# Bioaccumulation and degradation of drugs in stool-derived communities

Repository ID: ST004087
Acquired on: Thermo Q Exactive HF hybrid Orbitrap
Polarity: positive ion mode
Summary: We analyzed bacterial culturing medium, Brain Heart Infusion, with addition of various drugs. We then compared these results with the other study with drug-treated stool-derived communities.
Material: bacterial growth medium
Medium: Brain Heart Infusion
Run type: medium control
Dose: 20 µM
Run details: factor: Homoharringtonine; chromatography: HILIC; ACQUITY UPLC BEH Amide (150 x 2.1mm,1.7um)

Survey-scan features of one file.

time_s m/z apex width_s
36 110.0603 3.0e7 2
36 63.9982 2.5e7 3
36 144.9879 2.4e7 4
36 101.0034 5.0e6 4
37 157.0352 7.8e8 6
37 158.0346 1.3e7 4
37 63.9982 2.6e7 5
37 61.0112 2.3e7 7
37 79.0216 5.4e9 2
37 80.0210 5.1e7 3
37 124.0587 4.6e6 2
38 120.0479 1.2e7 7
38 79.0216 4.7e9 4
38 123.0554 9.3e7 4
38 80.0211 4.4e7 2
38 81.0258 1.3e7 5
38 154.0863 5.7e6 7
39 110.0603 2.8e7 3
40 79.0190 2.6e7 3
40 110.0603 3.7e7 2
41 80.0251 8.4e7 3
41 261.1234 2.6e7 4
41 126.0551 9.7e6 4
41 183.1128 6.2e6 7
41 218.1386 4.8e6 6
42 80.0210 2.8e7 4
42 199.1077 8.6e6 4
42 169.0972 7.6e6 5
42 167.0815 6.8e6 3
42 227.1390 4.7e6 7
42 79.0216 1.5e9 6
44 155.0815 6.5e6 4
44 86.0604 3.1e7 2
44 146.0812 2.4e7 2
44 102.1280 8.0e6 6
44 79.0092 6.8e6 3
44 122.0966 4.6e6 4
44 193.1699 7.4e6 6
44 79.0243 7.0e6 4
46 81.0174 4.1e7 3
46 79.0344 4.7e6 2
47 182.9852 2.6e7 17
47 182.1288 7.4e6 8
47 98.0603 7.3e6 4
47 179.1543 1.5e7 6
47 314.2074 1.3e7 5
47 140.0706 1.0e7 7
47 141.9586 7.1e6 16
47 205.1700 4.9e6 5
49 213.1386 6.5e6 6
49 81.0174 1.8e7 6
50 165.1387 2.6e7 5
50 191.1543 1.0e7 4
50 102.1280 9.7e6 10
50 199.1230 9.8e6 6
50 293.1132 8.4e6 4
52 185.0921 7.4e6 5
52 157.0972 5.8e6 5
52 298.0968 9.7e7 6
52 250.1162 6.9e6 4
52 136.0618 4.8e6 6
53 228.1343 6.5e7 6
53 211.1077 1.4e7 6
54 151.1230 3.3e7 6
54 213.1234 6.5e6 10
55 185.1073 1.1e7 6
55 243.1340 8.8e6 6
55 262.1186 6.2e6 6
57 124.0870 7.7e6 20
57 61.0402 5.3e6 5
57 186.0761 6.5e6 7
58 183.0916 5.4e6 4
59 220.1179 6.1e7 4
60 102.1280 1.1e7 10
60 242.1498 6.9e7 9
60 225.1233 1.3e7 9
60 79.0216 9.6e7 5
60 199.1077 3.4e7 7
60 264.1318 1.2e7 8
61 411.2601 1.7e7 10
62 276.1342 6.7e6 8
62 132.1020 1.4e7 8
62 185.0920 9.8e6 8
62 124.0870 7.3e6 4
62 175.1077 1.1e7 6
62 136.5650 5.6e6 2
63 546.2697 5.1e8 12
63 60.6958 1.3e7 11
64 330.2023 1.2e7 11
64 124.0394 3.0e7 5
64 214.1185 1.3e7 6
64 427.2550 8.5e6 9
65 102.1280 9.4e6 4
65 246.0907 5.4e6 6
65 79.0216 8.4e7 4
65 227.1025 3.4e7 4
65 140.0818 7.0e6 6
66 124.0870 6.9e6 2
66 150.0774 6.3e6 6
67 209.0920 8.6e6 6
67 195.1492 5.3e6 9
68 124.0396 9.0e6 4
68 212.1029 6.1e7 7
68 195.0764 2.2e7 7
68 79.0217 6.9e7 3
68 170.0812 1.8e7 8
68 132.1020 7.3e6 24
68 229.1183 5.3e6 5
69 226.1186 1.4e7 8
69 178.1338 9.2e6 7
70 184.1080 7.7e6 9
72 245.0954 4.7e7 9
72 137.1074 3.9e7 8
72 60.6967 1.0e7 8
72 546.2883 7.9e6 4
72 181.0971 6.2e6 9
73 124.0870 8.6e6 7
73 282.1196 5.6e6 8
73 149.1073 9.3e6 7
74 79.0217 5.8e7 2
74 88.1124 7.2e6 5
75 259.1077 5.1e6 7
75 79.0216 6.5e7 2
75 276.1343 4.3e7 7
75 228.1343 8.8e6 7
76 301.1295 4.6e6 9
77 79.0217 5.9e7 5
78 147.0764 9.5e6 5
78 123.0918 1.6e7 3
78 86.0604 1.0e7 5
78 206.1024 1.6e7 7
81 183.1128 7.7e6 12
81 342.2024 5.4e6 12
81 167.1179 5.6e6 9
82 123.0918 2.9e7 7
82 198.1853 7.6e6 98
84 135.0918 8.0e6 7
84 252.1092 4.8e6 7
84 427.2553 7.1e6 9
85 118.0865 5.3e6 17
85 227.1027 3.1e7 4
85 158.0813 2.0e7 3
85 213.1063 6.7e6 8
85 234.0850 5.9e6 7
85 195.0765 4.9e6 8
87 212.1030 6.7e7 8
87 158.0812 3.0e7 2
88 196.1696 1.7e7 117
89 158.0812 3.1e7 4
90 88.1125 1.1e7 5
91 79.0217 4.7e7 11
92 184.0639 3.1e7 8
92 245.0956 3.0e7 8
93 124.0871 1.1e7 8
95 88.1125 1.5e7 5
95 226.1187 1.4e7 7
95 109.0763 1.8e7 14
95 105.0702 1.5e7 3
95 319.1184 5.3e6 3
96 137.0652 1.2e7 2
98 328.1868 9.1e6 6
98 136.0618 4.1e8 5
98 79.0217 4.1e7 5
99 137.0651 2.2e7 4
99 378.1885 1.1e7 4
99 102.1282 9.4e6 2
99 194.1652 7.9e6 6
99 153.1022 7.2e6 7
99 137.0589 6.9e6 5
99 105.0701 3.0e7 4
99 122.0966 2.4e7 7
99 485.2608 8.5e6 3
99 243.1340 5.9e7 5
99 109.0763 5.2e6 2
100 186.0873 5.0e6 4
101 219.0798 1.6e7 4
101 272.1002 1.1e7 3
101 79.0216 4.2e7 9
101 206.1023 9.3e6 6
102 137.0458 1.9e8 4
102 164.0819 2.7e7 4
103 404.1425 3.2e7 3
103 200.1030 9.1e6 4
103 115.0696 8.5e6 1
103 183.0764 5.9e6 5
103 67.0252 5.2e6 5
103 250.1047 1.1e7 2
104 268.1040 4.7e8 5
104 269.1013 5.0e6 5
104 114.0663 1.1e9 2
104 95.0607 1.0e7 2
104 60.0449 6.7e6 9
104 223.1440 5.9e6 4
105 83.0608 4.8e6 5
105 114.0663 1.4e9 2
105 95.0607 1.7e7 2
105 84.0812 8.6e6 4
106 227.1250 3.1e8 4
106 115.0634 1.5e7 4
106 172.1193 8.9e6 4
